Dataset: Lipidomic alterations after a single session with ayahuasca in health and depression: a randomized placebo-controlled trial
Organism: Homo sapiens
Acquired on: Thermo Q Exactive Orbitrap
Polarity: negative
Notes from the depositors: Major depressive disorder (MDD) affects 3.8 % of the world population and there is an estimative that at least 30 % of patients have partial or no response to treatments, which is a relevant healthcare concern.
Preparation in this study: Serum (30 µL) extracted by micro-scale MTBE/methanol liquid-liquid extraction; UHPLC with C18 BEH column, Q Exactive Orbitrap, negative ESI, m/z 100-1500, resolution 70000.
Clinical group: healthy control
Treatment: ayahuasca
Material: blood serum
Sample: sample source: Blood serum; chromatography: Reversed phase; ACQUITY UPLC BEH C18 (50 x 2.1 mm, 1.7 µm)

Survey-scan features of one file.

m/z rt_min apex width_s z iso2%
203.093 11.86 2.0e5 11 - -
489.191 11.87 3.2e5 23 - -
253.143 11.87 3.0e5 23 - -
467.374 11.87 2.9e5 29 - -
394.271 11.87 2.9e5 9 - -
315.254 11.87 2.8e5 34 - -
885.936 11.87 2.1e5 5 - -
433.208 11.89 4.8e5 87 - -
447.224 11.89 3.6e5 16 - -
214.189 11.89 3.0e5 6 - -
295.095 11.89 2.4e5 6 - -
221.155 11.89 2.2e5 7 - -
343.249 11.90 2.9e5 11 - -
447.271 11.90 2.6e5 10 - -
724.528 11.90 2.5e5 4 - -
415.197 11.91 4.8e5 86 - -
283.228 11.91 3.9e5 35 - -
117.056 11.91 3.2e5 6 - -
501.270 11.91 3.1e5 29 - -
149.061 11.91 2.8e5 14 - -
141.092 11.91 2.2e5 7 - -
389.290 11.91 2.1e5 14 - -
459.327 11.92 4.1e5 105 - -
494.224 11.92 4.0e5 37 - -
301.202 11.92 3.9e5 91 - -
217.014 11.92 3.4e5 16 - -
466.434 11.92 2.6e5 6 - -
321.111 11.92 2.6e5 5 - -
325.142 11.92 2.3e5 12 - -
425.364 11.92 2.0e5 7 - -
461.276 11.93 3.9e5 69 - -
487.254 11.93 3.4e5 32 - -
475.290 11.93 3.4e5 19 - -
281.174 11.93 3.2e5 22 - -
135.045 11.93 3.2e5 26 - -
228.041 11.93 3.0e5 21 - -
477.270 11.93 2.9e5 37 - -
509.421 11.93 2.2e5 6 - -
389.218 11.95 4.5e5 87 - -
403.270 11.95 4.3e5 82 - -
457.245 11.95 4.2e5 78 - -
385.187 11.95 3.9e5 32 - -
425.327 11.95 3.6e5 89 - -
229.181 11.95 3.5e5 89 - -
425.194 11.95 3.5e5 4 - -
297.170 11.95 2.8e5 7 - -
365.236 11.95 2.8e5 9 - -
552.266 11.95 2.6e5 7 - -
241.071 11.95 2.3e5 6 - -
293.080 11.95 2.3e5 8 - -
234.976 11.95 2.2e5 17 - -
375.178 11.95 1.9e5 6 - -
429.249 11.96 4.0e5 74 - -
287.994 11.96 3.2e5 34 - -
141.023 11.96 3.2e5 18 - -
351.252 11.96 2.5e5 13 - -
309.205 11.97 4.4e5 40 - -
155.108 11.97 4.3e5 102 - -
212.129 11.97 3.8e5 97 - -
495.442 11.97 3.5e5 65 - -
385.223 11.97 3.0e5 24 - -
477.233 11.97 2.7e5 6 - -
353.270 11.97 2.4e5 6 - -
301.129 11.98 4.5e5 123 - -
475.255 11.98 4.4e5 112 - -
379.197 11.98 3.8e5 60 - -
409.332 11.98 3.6e5 58 - -
669.295 11.98 3.5e5 13 - -
257.176 11.98 3.4e5 98 - -
439.379 11.98 3.3e5 4 - -
501.307 11.98 3.2e5 31 - -
479.323 11.98 3.1e5 9 - -
591.318 11.98 3.1e5 17 - -
343.212 11.98 3.1e5 82 - -
337.142 11.98 2.8e5 12 - -
451.379 11.98 2.8e5 4 - -
427.306 11.98 2.3e5 6 - -
271.192 11.99 5.0e5 32 - -
257.212 11.99 4.8e5 87 - -
549.525 11.99 4.4e5 54 - -
461.239 11.99 4.3e5 110 - -
418.215 11.99 3.9e5 35 - -
373.223 11.99 3.8e5 61 - -
297.134 11.99 3.3e5 14 - -
202.029 11.99 3.2e5 5 - -
167.932 11.99 3.2e5 13 - -
353.173 11.99 2.7e5 21 - -
349.142 11.99 2.6e5 6 - -
267.233 11.99 2.6e5 7 - -
436.182 11.99 2.5e5 6 - -
687.363 11.99 2.3e5 8 - -
323.221 12.01 4.2e5 43 - -
270.252 12.01 4.1e5 69 - -
287.150 12.01 4.1e5 111 - -
509.352 12.01 3.5e5 21 - -
401.181 12.01 3.5e5 66 - -
508.239 12.01 3.4e5 21 - -
517.301 12.01 3.4e5 56 - -
381.168 12.01 2.9e5 23 - -
566.281 12.01 2.8e5 7 - -
118.918 12.01 2.6e5 3 - -
377.967 12.01 2.5e5 14 - -
122.033 12.01 2.4e5 6 - -
392.156 12.01 2.3e5 19 - -
469.157 12.01 2.2e5 8 - -
169.051 12.01 2.0e5 6 - -
241.181 12.02 4.5e5 62 - -
345.192 12.02 4.4e5 69 - -
375.239 12.02 3.9e5 92 - -
296.065 12.02 3.7e5 72 - -
311.150 12.02 3.5e5 36 - -
172.142 12.02 3.5e5 135 - -
159.103 12.02 3.4e5 39 - -
413.327 12.02 2.3e5 11 - -
399.275 12.02 2.1e5 7 - -
319.140 12.03 3.0e5 77 - -
273.098 12.03 2.9e5 35 - -
165.067 12.03 2.8e5 14 - -
431.265 12.03 2.6e5 21 - -
350.948 12.03 2.5e5 9 - -
377.182 12.03 2.5e5 21 - -
385.296 12.03 2.1e5 6 - -
406.171 12.03 1.8e5 4 - -
423.421 12.04 3.0e5 16 - -
514.304 12.04 2.7e5 18 - -
314.168 12.04 2.6e5 5 - -
167.071 12.04 1.9e5 7 - -
459.260 12.05 5.0e5 67 - -
178.124 12.05 3.8e5 72 - -
153.092 12.05 3.6e5 104 - -
311.223 12.05 3.6e5 70 - -
452.214 12.05 2.9e5 28 - -
495.224 12.05 2.6e5 19 - -
541.323 12.05 2.5e5 9 - -
351.252 12.05 2.4e5 6 - -
239.129 12.06 5.1e5 41 - -
419.228 12.06 4.9e5 72 - -
453.395 12.06 4.8e5 38 - -
394.173 12.06 4.7e5 75 - -
341.270 12.06 4.6e5 80 - -
383.280 12.06 4.3e5 102 - -
197.963 12.06 4.2e5 64 - -
313.129 12.06 4.1e5 101 - -
333.192 12.06 3.8e5 72 - -
313.275 12.06 3.5e5 24 - -
621.001 12.06 3.1e5 11 - -
519.149 12.06 2.7e5 3 - -
515.284 12.06 2.6e5 12 - -
425.194 12.06 2.6e5 7 - -
465.467 12.06 2.1e5 7 - -
483.173 12.06 2.0e5 5 - -
285.171 12.08 4.0e5 84 - -
397.332 12.08 3.7e5 75 - -
359.244 12.08 3.1e5 36 - -
369.264 12.08 3.1e5 34 - -
311.127 12.08 2.7e5 16 - -
341.306 12.08 2.7e5 26 - -
227.054 12.08 2.7e5 23 - -
443.228 12.08 2.6e5 19 - -
425.364 12.08 2.6e5 24 - -
329.197 12.08 2.5e5 6 - -
387.239 12.08 2.3e5 19 - -
369.192 12.08 1.9e5 6 - -
367.285 12.09 4.4e5 59 - -
433.244 12.09 3.8e5 74 - -
245.139 12.09 3.8e5 94 - -
327.218 12.09 3.5e5 70 - -
689.557 12.09 3.4e5 44 - -
139.076 12.09 3.3e5 13 - -
491.248 12.09 2.5e5 6 - -
437.195 12.09 2.3e5 16 - -
644.558 12.09 2.3e5 10 - -
325.165 12.09 2.2e5 8 - -
383.353 12.09 2.0e5 8 - -
229.144 12.10 4.8e5 86 - -
408.190 12.10 3.9e5 92 - -
457.281 12.10 3.9e5 74 - -
187.010 12.10 2.9e5 25 - -
247.119 12.10 2.3e5 11 - -
225.927 12.10 2.1e5 9 - -
536.271 12.11 4.2e5 43 - -
405.213 12.11 4.2e5 57 - -
297.134 12.11 3.1e5 17 - -
357.156 12.11 3.1e5 13 - -
467.374 12.11 2.9e5 28 - -
492.245 12.11 2.9e5 7 - -
427.234 12.11 2.9e5 20 - -
413.254 12.11 2.8e5 11 - -
211.097 12.11 2.7e5 28 - -
381.132 12.11 2.7e5 6 - -
208.015 12.11 2.5e5 8 - -
209.067 12.11 2.4e5 16 - -
323.169 12.11 2.4e5 8 - -
395.353 12.11 2.4e5 4 - -
373.259 12.11 2.1e5 11 - -
508.481 12.11 2.0e5 6 - -
303.145 12.13 4.5e5 99 - -
198.113 12.13 3.6e5 69 - -
447.223 12.13 3.5e5 37 - -
137.061 12.13 3.4e5 45 - -
